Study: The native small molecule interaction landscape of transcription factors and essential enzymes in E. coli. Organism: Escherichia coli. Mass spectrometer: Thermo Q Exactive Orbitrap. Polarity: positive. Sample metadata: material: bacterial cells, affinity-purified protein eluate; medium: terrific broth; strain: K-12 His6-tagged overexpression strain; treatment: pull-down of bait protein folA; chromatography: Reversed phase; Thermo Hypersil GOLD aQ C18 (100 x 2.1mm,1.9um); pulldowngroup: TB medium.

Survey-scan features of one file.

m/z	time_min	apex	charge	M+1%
183.148	5.26	9.7e4	-	-
536.233	5.33	9.6e4	-	-
363.147	5.35	9.9e4	-	-
265.361	5.37	1.4e5	-	-
235.332	5.39	1.5e5	-	-
116.143	5.43	5.6e6	1	8
279.263	5.43	1.4e5	-	-
118.156	5.46	2.7e5	-	-
118.088	5.50	2.9e5	-	-
203.243	5.52	1.2e5	-	-
246.068	5.56	2.0e5	-	-
383.329	5.56	1.8e5	-	-
480.298	5.58	1.1e5	-	-
180.096	5.60	4.3e5	-	-
146.153	5.60	1.2e5	-	-
235.139	5.63	1.2e5	-	-
403.176	5.65	2.1e5	-	-
128.953	5.67	6.9e5	-	-
124.109	5.67	2.7e5	-	-
363.183	5.67	2.6e5	-	-
178.158	5.71	2.6e5	-	-
268.256	5.73	1.8e5	-	-
186.109	5.73	1.6e5	-	-
155.154	5.73	1.0e5	-	-
469.147	5.75	9.4e4	-	-
141.107	5.79	2.6e5	-	-
286.061	5.79	2.1e5	-	-
297.211	5.82	6.7e5	1	15
265.135	5.82	1.2e5	-	-
118.088	5.84	2.7e5	-	-
265.131	5.88	1.4e5	-	-
235.139	5.96	1.7e5	-	-
118.157	6.11	3.1e5	-	-
265.362	6.11	1.4e5	-	-
386.373	6.18	1.4e5	-	-
397.345	6.28	1.5e5	-	-
267.246	6.28	1.1e5	-	-
118.157	6.30	3.7e5	-	-
235.334	6.30	2.2e5	-	-
209.201	6.30	1.2e5	-	-
235.139	6.34	1.6e5	-	-
265.364	6.38	1.4e5	-	-
118.156	6.41	3.5e5	-	-
321.183	6.45	2.0e6	1	18
218.189	6.51	1.0e5	-	-
397.136	6.55	1.1e5	-	-
265.362	6.57	1.5e5	-	-
458.338	6.57	1.3e5	-	-
203.242	6.57	1.1e5	-	-
483.381	6.59	1.1e5	-	-
118.092	6.59	8.5e4	-	-
265.131	6.61	1.1e5	-	-
367.148	6.63	4.6e5	-	-
118.155	6.63	3.1e5	-	-
235.139	6.63	2.2e5	-	-
192.174	6.63	1.3e5	-	-
365.147	6.65	3.2e5	-	-
363.147	6.65	1.9e5	-	-
363.132	6.65	8.7e4	-	-
366.149	6.68	2.2e5	-	-
445.125	6.70	8.7e4	-	-
186.110	6.72	1.0e5	-	-
802.541	6.74	1.2e5	-	-
425.376	6.78	2.5e6	1	26
441.371	6.78	4.7e5	1	36
534.354	6.78	3.0e5	-	-
550.268	6.78	2.2e5	-	-
651.388	6.78	2.2e5	1	47
369.150	6.78	2.0e5	-	-
118.088	6.80	4.9e5	-	-
235.140	6.80	2.9e5	-	-
667.383	6.80	1.3e5	-	-
265.131	6.82	1.5e5	-	-
1067.416	6.82	9.3e4	-	-
329.246	6.82	8.9e4	-	-
364.148	6.86	3.0e5	-	-
116.143	6.88	2.8e6	1	8
578.380	6.88	4.4e5	1	43
363.131	6.92	8.4e4	-	-
294.178	6.94	9.4e4	-	-
622.406	6.96	3.7e5	1	39
638.401	6.96	1.5e5	-	-
317.209	6.96	1.5e5	-	-
403.109	6.99	1.1e5	-	-
118.157	7.01	6.0e5	-	-
666.432	7.01	3.5e5	-	-
1067.353	7.01	1.5e5	-	-
123.091	7.05	1.4e5	-	-
710.458	7.05	1.4e5	-	-
484.325	7.05	8.4e4	-	-
455.386	7.09	1.2e5	-	-
381.127	7.09	1.1e5	-	-
118.156	7.11	6.6e5	-	-
877.816	7.11	8.5e4	-	-
361.149	7.13	2.8e5	-	-
265.135	7.13	9.8e4	-	-
405.277	7.13	8.8e4	-	-
343.295	7.15	1.1e6	1	25
460.410	7.15	7.5e5	1	25
444.415	7.15	4.6e5	-	-
